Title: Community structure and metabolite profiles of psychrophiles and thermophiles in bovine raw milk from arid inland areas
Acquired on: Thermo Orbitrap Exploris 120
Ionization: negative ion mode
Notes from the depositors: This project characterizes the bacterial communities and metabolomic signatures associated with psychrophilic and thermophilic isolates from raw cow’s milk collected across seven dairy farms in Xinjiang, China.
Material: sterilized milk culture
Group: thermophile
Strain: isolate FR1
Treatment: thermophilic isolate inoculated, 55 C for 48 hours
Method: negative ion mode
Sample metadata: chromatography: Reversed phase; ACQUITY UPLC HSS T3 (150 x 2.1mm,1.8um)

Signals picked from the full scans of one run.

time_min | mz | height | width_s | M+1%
4.15 | 254.005 | 2.4e4 | 3 | -
4.15 | 464.948 | 2.4e4 | 3 | -
4.16 | 143.916 | 2.3e5 | 8 | -
4.16 | 386.971 | 2.1e5 | 6 | -
4.16 | 347.009 | 1.7e5 | 2 | 32
4.16 | 129.056 | 1.2e5 | 8 | 8
4.16 | 123.902 | 1.1e5 | 23 | -
4.16 | 295.832 | 7.4e4 | 2 | -
4.16 | 599.059 | 4.6e4 | 2 | -
4.16 | 489.046 | 4.1e4 | 1 | -
4.16 | 199.852 | 3.9e4 | 3 | -
4.16 | 340.797 | 3.6e4 | 4 | -
4.16 | 460.990 | 3.3e4 | 2 | -
4.16 | 394.868 | 3.2e4 | 2 | -
4.16 | 254.034 | 2.9e4 | 4 | -
4.16 | 575.146 | 2.9e4 | 2 | -
4.16 | 852.585 | 2.7e4 | 2 | 70
4.16 | 213.880 | 2.7e4 | 4 | -
4.16 | 492.944 | 2.5e4 | 3 | -
4.16 | 167.837 | 2.4e4 | 3 | -
4.16 | 406.994 | 2.3e5 | 2 | 23
4.16 | 836.589 | 1.5e5 | 2 | 48
4.16 | 362.986 | 1.2e5 | 2 | 19
4.16 | 238.913 | 6.1e4 | 10 | -
4.16 | 476.967 | 6.0e4 | 3 | 30
4.16 | 214.860 | 4.8e4 | 3 | -
4.16 | 528.979 | 4.5e4 | 1 | -
4.16 | 301.016 | 4.5e4 | 2 | -
4.16 | 422.187 | 4.3e4 | 2 | -
4.16 | 467.064 | 3.9e4 | 1 | -
4.16 | 490.130 | 2.9e4 | 2 | -
4.16 | 213.060 | 2.8e4 | 4 | -
4.16 | 201.150 | 2.5e4 | 3 | -
4.16 | 330.959 | 2.4e4 | 1 | -
4.17 | 273.884 | 8.4e4 | 13 | -
4.17 | 180.990 | 6.1e4 | 7 | -
4.17 | 127.015 | 3.5e4 | 48 | -
4.17 | 350.861 | 3.0e4 | 3 | -
4.17 | 318.006 | 2.6e4 | 1 | -
4.17 | 218.853 | 2.5e4 | 3 | -
4.17 | 114.934 | 8.8e4 | 22 | -
4.17 | 193.091 | 8.6e4 | 2 | -
4.17 | 273.892 | 8.2e4 | 14 | -
4.17 | 270.172 | 4.1e4 | 2 | -
4.17 | 217.091 | 3.1e4 | 3 | -
4.18 | 317.198 | 3.6e4 | 2 | -
4.18 | 485.183 | 2.8e4 | 2 | -
4.18 | 221.119 | 1.7e5 | 2 | 16
4.18 | 245.028 | 1.6e5 | 2 | -
4.18 | 247.044 | 7.2e4 | 2 | -
4.19 | 244.986 | 1.5e5 | 6 | -
4.19 | 285.114 | 3.2e4 | 2 | -
4.19 | 117.929 | 1.9e5 | 28 | -
4.20 | 129.056 | 9.8e4 | 2 | -
4.20 | 253.026 | 5.8e4 | 4 | 35
4.20 | 441.193 | 3.0e4 | 2 | 30
4.21 | 523.097 | 3.9e4 | 3 | 34
4.21 | 174.056 | 2.5e4 | 3 | -
4.21 | 507.059 | 2.4e4 | 3 | -
4.21 | 199.098 | 2.9e4 | 3 | -
4.23 | 257.140 | 1.1e5 | 2 | 13
4.23 | 129.056 | 9.6e4 | 19 | -
4.23 | 298.109 | 9.4e4 | 2 | 20
4.23 | 240.995 | 8.3e4 | 2 | -
4.23 | 342.102 | 2.6e4 | 2 | -
4.23 | 239.130 | 1.3e5 | 2 | 15
4.23 | 193.100 | 3.4e4 | 2 | -
4.24 | 195.139 | 5.0e4 | 2 | -
4.25 | 469.188 | 1.6e5 | 3 | 29
4.25 | 262.985 | 3.1e4 | 2 | -
4.26 | 316.050 | 4.8e4 | 3 | -
4.27 | 301.027 | 2.6e4 | 3 | -
4.28 | 257.028 | 2.0e5 | 3 | 16
4.28 | 100.934 | 1.1e5 | 5 | -
4.28 | 235.044 | 1.0e5 | 2 | -
4.28 | 257.177 | 6.9e4 | 4 | 13
4.28 | 236.097 | 5.4e4 | 3 | -
4.28 | 421.010 | 4.0e4 | 2 | -
4.28 | 221.082 | 3.5e4 | 3 | -
4.29 | 535.097 | 6.9e4 | 3 | 40
4.29 | 346.970 | 2.6e4 | 2 | -
4.30 | 339.230 | 1.1e5 | 3 | 21
4.30 | 455.172 | 4.5e4 | 2 | 32
4.30 | 294.983 | 2.9e4 | 3 | -
4.31 | 101.025 | 1.2e5 | 12 | -
4.31 | 253.145 | 5.4e4 | 2 | 16
4.31 | 230.987 | 5.4e4 | 2 | -
4.31 | 824.376 | 4.7e4 | 3 | 46
4.31 | 437.162 | 3.9e4 | 3 | -
4.31 | 441.193 | 3.3e4 | 4 | -
4.31 | 341.245 | 2.5e4 | 2 | -
4.32 | 513.097 | 2.5e4 | 2 | -
4.32 | 483.064 | 2.4e4 | 2 | -
4.33 | 284.187 | 7.1e4 | 2 | 22
4.33 | 241.145 | 3.7e4 | 5 | -
4.33 | 101.025 | 1.2e5 | 4 | -
4.34 | 217.145 | 1.0e5 | 2 | 12
4.34 | 249.060 | 1.7e5 | 2 | 13
4.34 | 261.023 | 5.2e4 | 3 | 15
4.35 | 100.934 | 9.3e4 | 3 | -
4.35 | 469.188 | 8.4e4 | 4 | 38
4.35 | 329.234 | 1.4e5 | 3 | 19
4.35 | 535.097 | 8.9e4 | 2 | 27
4.35 | 421.010 | 4.3e4 | 2 | -
4.35 | 459.085 | 3.7e4 | 2 | -
4.35 | 346.969 | 3.6e4 | 2 | -
4.35 | 361.025 | 3.4e4 | 2 | 21
4.35 | 377.002 | 2.5e4 | 2 | -
4.36 | 116.072 | 5.6e4 | 6 | -
4.37 | 533.226 | 4.1e4 | 2 | 34
4.38 | 771.350 | 1.4e5 | 2 | 46
4.39 | 303.146 | 1.2e5 | 2 | 17
4.39 | 185.082 | 8.7e4 | 3 | 10
4.39 | 403.071 | 3.6e4 | 2 | 26
4.39 | 364.144 | 2.9e4 | 2 | -
4.39 | 294.983 | 3.9e4 | 3 | -
4.40 | 261.060 | 2.1e5 | 3 | 16
4.40 | 100.934 | 1.1e5 | 3 | -
4.41 | 318.172 | 3.3e4 | 3 | 22
4.42 | 318.009 | 1.3e5 | 2 | 17
4.43 | 317.198 | 4.4e4 | 2 | -
4.43 | 230.987 | 3.0e4 | 4 | -
4.44 | 453.193 | 7.4e4 | 3 | 26
4.44 | 267.116 | 6.5e4 | 2 | 23
4.45 | 497.138 | 2.0e5 | 2 | 28
4.45 | 309.010 | 4.3e4 | 2 | -
4.45 | 323.067 | 2.8e4 | 2 | -
4.45 | 339.044 | 2.5e4 | 2 | -
4.45 | 100.934 | 1.2e5 | 2 | -
4.45 | 383.051 | 6.2e4 | 2 | 18
4.46 | 451.177 | 1.2e5 | 2 | 26
4.46 | 583.362 | 7.4e4 | 4 | 47
4.46 | 441.193 | 7.2e4 | 4 | 31
4.46 | 215.166 | 4.9e4 | 2 | -
4.47 | 144.046 | 1.4e5 | 3 | -
4.47 | 335.975 | 7.9e4 | 2 | 19
4.47 | 245.050 | 3.3e4 | 2 | -
4.47 | 345.084 | 2.5e4 | 3 | -
4.47 | 225.150 | 3.2e4 | 3 | -
4.47 | 239.077 | 2.4e4 | 15 | -
4.48 | 324.022 | 3.1e4 | 28 | -
4.49 | 101.025 | 1.2e5 | 8 | -
4.49 | 327.219 | 3.4e4 | 16 | 24
4.49 | 457.152 | 3.2e4 | 2 | -
4.49 | 223.029 | 3.0e4 | 3 | -
4.49 | 714.333 | 2.7e4 | 2 | -
4.49 | 386.970 | 2.4e5 | 15 | 31
4.49 | 622.187 | 2.0e5 | 2 | 45
4.49 | 434.059 | 1.4e5 | 2 | 29
4.49 | 448.114 | 1.0e5 | 2 | 30
4.49 | 464.092 | 8.8e4 | 2 | 25
4.49 | 402.121 | 8.4e4 | 2 | -
4.49 | 288.045 | 7.1e4 | 25 | -
4.49 | 508.100 | 4.8e4 | 2 | 25
4.49 | 578.073 | 4.1e4 | 2 | -
4.49 | 691.258 | 3.0e4 | 2 | -
4.49 | 253.145 | 2.9e4 | 2 | -
4.49 | 482.065 | 2.7e4 | 2 | -
4.49 | 154.948 | 2.7e4 | 14 | -
4.49 | 213.114 | 2.4e4 | 4 | -
4.49 | 265.149 | 5.9e4 | 5 | -
4.49 | 404.981 | 4.9e4 | 13 | 39
4.49 | 213.056 | 3.4e4 | 4 | -
4.50 | 323.022 | 2.0e5 | 17 | -
4.50 | 289.042 | 4.7e4 | 23 | -
4.50 | 355.020 | 3.3e4 | 12 | -
4.50 | 241.145 | 3.0e4 | 3 | -
4.50 | 350.041 | 7.2e4 | 18 | -
4.50 | 630.228 | 7.0e4 | 2 | 29
4.50 | 236.980 | 5.8e4 | 6 | -
4.51 | 314.610 | 6.6e4 | 3 | 29
4.51 | 263.075 | 3.4e4 | 5 | -
4.52 | 455.209 | 1.6e5 | 2 | 33
4.52 | 344.980 | 4.2e4 | 2 | -
4.52 | 280.984 | 2.7e4 | 2 | -
4.52 | 325.019 | 7.6e4 | 18 | -
4.52 | 273.045 | 2.4e4 | 2 | -
4.53 | 113.025 | 3.3e4 | 83 | -
4.53 | 100.934 | 1.5e5 | 4 | -
4.53 | 261.060 | 8.5e4 | 2 | 16
4.53 | 523.097 | 6.2e4 | 2 | -
4.53 | 417.229 | 3.1e4 | 3 | 33
4.54 | 437.162 | 1.3e5 | 2 | 34
4.54 | 383.139 | 7.2e4 | 2 | -
4.55 | 453.193 | 6.2e4 | 4 | -
4.55 | 309.172 | 3.5e4 | 2 | -
4.55 | 138.020 | 2.1e5 | 4 | 7
4.55 | 271.192 | 5.5e4 | 4 | 22
4.56 | 100.934 | 1.8e5 | 2 | -
4.56 | 351.019 | 3.2e4 | 2 | -
4.56 | 403.213 | 2.7e4 | 2 | -
4.56 | 285.135 | 2.5e4 | 6 | -
4.56 | 367.144 | 1.7e5 | 3 | 23
4.57 | 619.263 | 6.3e4 | 2 | 32
4.57 | 329.234 | 5.7e4 | 7 | 20
4.57 | 451.178 | 8.2e4 | 3 | 29
4.57 | 356.983 | 2.5e4 | 2 | -
4.58 | 321.006 | 4.2e4 | 2 | -
4.58 | 256.192 | 3.3e4 | 2 | -
4.58 | 358.980 | 2.9e4 | 2 | -
4.58 | 323.004 | 2.7e4 | 2 | -
4.59 | 182.989 | 2.4e4 | 16 | -
4.59 | 210.932 | 2.4e4 | 11 | -
4.59 | 501.044 | 1.5e5 | 2 | 23
4.59 | 179.035 | 4.0e4 | 2 | -
4.59 | 151.041 | 3.9e4 | 4 | -
4.59 | 241.145 | 2.8e4 | 5 | -
4.61 | 100.934 | 1.9e5 | 2 | -
4.62 | 397.155 | 3.0e4 | 2 | -
4.62 | 348.240 | 2.9e4 | 3 | -
4.63 | 309.172 | 7.5e4 | 3 | 26
4.63 | 223.029 | 5.1e4 | 3 | -
4.64 | 593.132 | 1.3e5 | 2 | 32
4.65 | 213.150 | 7.2e4 | 2 | -
4.65 | 196.985 | 6.4e4 | 3 | -
4.66 | 459.204 | 5.6e4 | 2 | 22
4.66 | 421.188 | 3.8e4 | 2 | -
4.66 | 194.897 | 2.5e4 | 8 | -
4.66 | 117.929 | 2.6e5 | 13 | 9
4.66 | 100.934 | 2.4e5 | 3 | -
4.66 | 248.081 | 4.2e4 | 3 | -
4.66 | 194.918 | 2.9e4 | 10 | -
4.66 | 194.895 | 2.8e4 | 21 | -
4.67 | 453.193 | 1.4e5 | 2 | 28
4.67 | 323.118 | 1.2e5 | 2 | 24
4.67 | 587.111 | 6.5e4 | 2 | 26
4.67 | 439.215 | 3.3e4 | 3 | -
4.67 | 194.916 | 3.0e4 | 10 | -
4.68 | 441.193 | 2.3e5 | 3 | 30
4.68 | 277.112 | 7.4e4 | 2 | -
4.68 | 415.214 | 2.5e4 | 2 | -
4.69 | 451.177 | 1.1e5 | 2 | 31
4.69 | 497.169 | 3.3e4 | 6 | -
4.69 | 259.102 | 6.7e4 | 2 | -
4.69 | 425.162 | 2.5e4 | 2 | -
4.70 | 399.182 | 6.6e4 | 3 | -
4.70 | 389.089 | 4.0e4 | 2 | -
4.70 | 310.175 | 3.8e4 | 3 | -
4.70 | 435.082 | 3.2e4 | 2 | -
4.70 | 299.099 | 2.5e4 | 2 | -
4.70 | 101.025 | 1.1e5 | 10 | -
4.70 | 716.302 | 5.3e4 | 1 | -
4.70 | 276.952 | 3.8e4 | 1 | -
4.70 | 292.930 | 3.2e4 | 2 | -
4.71 | 100.934 | 2.8e5 | 3 | -
4.71 | 421.028 | 1.9e5 | 2 | 21
4.71 | 443.209 | 5.6e4 | 3 | -
4.71 | 137.025 | 5.0e4 | 5 | -
4.71 | 257.078 | 4.2e4 | 18 | -
4.71 | 688.271 | 3.7e4 | 1 | -
4.71 | 665.194 | 3.4e4 | 1 | -
4.71 | 451.061 | 2.5e4 | 3 | -
4.71 | 269.132 | 9.8e4 | 2 | -
4.71 | 249.154 | 7.7e4 | 4 | -
4.71 | 361.164 | 5.8e4 | 2 | -
4.71 | 495.067 | 4.3e4 | 2 | -
4.71 | 394.977 | 4.2e4 | 3 | -
4.71 | 115.040 | 2.6e4 | 10 | -
4.72 | 407.157 | 6.5e4 | 2 | -
4.72 | 311.224 | 5.9e4 | 2 | -
4.72 | 383.188 | 3.0e4 | 4 | -
4.72 | 129.056 | 1.2e5 | 17 | -
4.72 | 135.895 | 9.1e4 | 22 | -
4.72 | 220.147 | 8.9e4 | 2 | -
4.72 | 423.134 | 6.6e4 | 2 | -
4.72 | 315.022 | 5.6e4 | 43 | -
4.72 | 333.023 | 4.8e4 | 15 | -
4.72 | 411.113 | 3.3e4 | 2 | -
4.72 | 318.889 | 3.1e4 | 4 | -
4.72 | 226.967 | 3.1e4 | 13 | -
4.72 | 467.230 | 2.7e4 | 2 | -
4.72 | 242.944 | 2.7e4 | 8 | -
4.73 | 329.153 | 1.9e5 | 3 | 28
4.73 | 356.172 | 1.5e5 | 3 | 33
4.73 | 174.049 | 1.1e5 | 78 | -
4.73 | 270.208 | 1.1e5 | 3 | 27
4.73 | 587.361 | 3.4e4 | 2 | -
4.73 | 545.065 | 3.2e4 | 15 | -
4.73 | 417.229 | 3.2e4 | 2 | -
4.73 | 391.108 | 3.2e4 | 1 | -
4.73 | 684.081 | 1.9e5 | 2 | 41
4.73 | 256.073 | 1.5e5 | 27 | -
4.73 | 257.070 | 1.4e5 | 26 | -
4.73 | 453.193 | 7.5e4 | 3 | -
4.73 | 387.979 | 3.6e4 | 19 | -
4.74 | 467.172 | 2.0e5 | 2 | 29
4.74 | 114.934 | 1.3e5 | 20 | -
4.74 | 430.978 | 1.3e5 | 21 | -
4.74 | 209.068 | 1.0e5 | 26 | -
4.74 | 118.927 | 7.9e4 | 23 | -
4.74 | 330.999 | 4.0e4 | 9 | -
4.74 | 429.981 | 3.7e4 | 16 | -
4.74 | 327.164 | 3.7e4 | 7 | -
4.74 | 365.165 | 3.1e4 | 2 | -
4.74 | 387.115 | 3.1e4 | 14 | -
4.74 | 353.000 | 2.9e4 | 9 | -
4.74 | 432.976 | 2.6e4 | 2 | -
4.74 | 310.990 | 5.4e4 | 9 | -
4.75 | 229.181 | 1.5e5 | 2 | 12
4.75 | 409.097 | 4.6e4 | 3 | 33
4.76 | 192.912 | 2.2e5 | 64 | -
4.76 | 309.172 | 1.8e5 | 5 | -
4.76 | 705.300 | 7.6e4 | 2 | 39
4.76 | 323.118 | 7.2e4 | 2 | 19
4.76 | 361.133 | 4.0e4 | 2 | -
4.76 | 145.051 | 3.7e4 | 34 | -
4.76 | 197.904 | 2.8e4 | 26 | -
4.76 | 247.138 | 2.5e4 | 3 | -
4.77 | 451.177 | 1.2e5 | 2 | 34
4.77 | 309.993 | 1.1e5 | 26 | -
4.77 | 101.025 | 9.1e4 | 2 | -
4.77 | 253.094 | 4.5e4 | 3 | -
4.77 | 304.193 | 3.4e4 | 2 | -
4.77 | 353.018 | 2.4e4 | 2 | -
4.78 | 299.100 | 5.1e4 | 3 | -
4.79 | 350.861 | 2.6e4 | 18 | -
4.79 | 443.090 | 3.9e4 | 3 | -
4.79 | 283.102 | 2.7e4 | 2 | -
4.79 | 466.249 | 2.4e4 | 3 | -
4.80 | 277.145 | 1.4e5 | 3 | 20
4.80 | 377.071 | 2.4e4 | 2 | -
4.81 | 239.068 | 1.1e5 | 2 | -
4.81 | 651.123 | 6.3e4 | 2 | 21
4.81 | 135.971 | 5.9e4 | 17 | -
4.82 | 181.015 | 2.6e4 | 57 | -
4.83 | 196.904 | 2.2e5 | 42 | -
4.83 | 431.978 | 4.7e4 | 19 | -
4.83 | 331.250 | 3.1e4 | 2 | -
4.83 | 246.887 | 2.9e4 | 52 | -
4.83 | 329.234 | 3.5e4 | 4 | 33
4.83 | 194.916 | 3.1e4 | 16 | -
4.83 | 231.140 | 2.6e4 | 2 | -
4.84 | 101.025 | 9.4e4 | 4 | -
4.84 | 439.177 | 6.5e4 | 3 | 29
4.84 | 277.112 | 3.0e4 | 2 | -
4.84 | 539.147 | 4.6e4 | 2 | 29
4.84 | 130.984 | 3.5e4 | 14 | -
4.85 | 129.056 | 9.8e4 | 3 | -
4.85 | 285.208 | 8.0e4 | 5 | 20
4.85 | 453.193 | 7.0e4 | 4 | 37
4.85 | 283.192 | 5.8e4 | 14 | -
4.85 | 194.918 | 3.2e4 | 18 | -
4.85 | 306.999 | 2.8e4 | 22 | -
4.85 | 287.224 | 2.6e4 | 5 | -
4.86 | 315.091 | 4.3e4 | 2 | -
4.86 | 353.213 | 3.3e4 | 3 | -
4.87 | 208.935 | 5.5e4 | 38 | -
4.87 | 287.123 | 3.2e4 | 2 | -
4.87 | 339.164 | 2.9e4 | 5 | -
4.87 | 442.196 | 2.7e4 | 3 | -
4.87 | 419.151 | 6.1e4 | 2 | -
4.87 | 176.895 | 3.8e4 | 43 | -
4.88 | 444.975 | 3.7e4 | 2 | -
4.88 | 374.256 | 3.5e4 | 2 | -
4.88 | 283.069 | 1.9e5 | 2 | 18
4.88 | 194.897 | 2.6e4 | 26 | -
4.89 | 263.130 | 1.4e5 | 2 | 16
4.89 | 451.177 | 5.7e4 | 4 | 34
4.89 | 327.164 | 2.6e4 | 4 | -
4.90 | 409.203 | 2.4e4 | 2 | -
4.91 | 118.927 | 8.2e4 | 8 | -
4.91 | 313.239 | 1.6e5 | 3 | 20
4.91 | 466.249 | 3.7e4 | 2 | -
4.91 | 341.180 | 3.5e4 | 8 | 24
4.91 | 425.162 | 2.5e4 | 5 | -
4.92 | 259.192 | 1.2e5 | 2 | 18
4.92 | 379.217 | 9.5e4 | 7 | 23
4.92 | 331.105 | 5.5e4 | 2 | 17
4.92 | 359.117 | 3.5e4 | 2 | -
4.92 | 309.208 | 2.5e4 | 6 | -
4.92 | 474.968 | 1.2e5 | 2 | 10
4.92 | 132.901 | 4.1e4 | 30 | -
4.93 | 715.135 | 4.0e4 | 3 | 29
4.93 | 101.025 | 9.5e4 | 12 | -
4.93 | 791.337 | 6.7e4 | 2 | 38
4.93 | 213.096 | 3.6e4 | 2 | -
4.94 | 196.911 | 6.4e4 | 33 | -
4.94 | 374.256 | 3.5e4 | 2 | -
4.94 | 194.895 | 3.3e4 | 27 | -
4.94 | 316.018 | 1.1e5 | 2 | 16
4.94 | 343.156 | 4.0e4 | 2 | 28
4.95 | 277.145 | 8.7e4 | 3 | 17
4.95 | 273.884 | 8.2e4 | 36 | -
4.95 | 425.198 | 6.9e4 | 4 | 25
4.96 | 274.881 | 4.7e4 | 38 | -
4.96 | 545.122 | 2.7e4 | 2 | -
4.96 | 593.140 | 2.6e4 | 2 | -
4.97 | 314.940 | 1.1e5 | 2 | 15
4.97 | 118.927 | 7.6e4 | 4 | -
4.97 | 300.967 | 3.3e4 | 46 | -
4.98 | 507.103 | 6.1e4 | 3 | -
4.98 | 607.029 | 3.7e4 | 2 | 32
4.98 | 318.934 | 3.4e4 | 2 | -
4.98 | 453.193 | 7.3e4 | 3 | 24
4.98 | 165.056 | 2.7e4 | 4 | -
4.99 | 101.934 | 6.2e4 | 20 | -
4.99 | 457.188 | 3.5e4 | 18 | -
4.99 | 439.214 | 9.7e4 | 6 | 30
4.99 | 623.241 | 3.3e4 | 3 | 51
4.99 | 251.166 | 2.9e4 | 3 | -
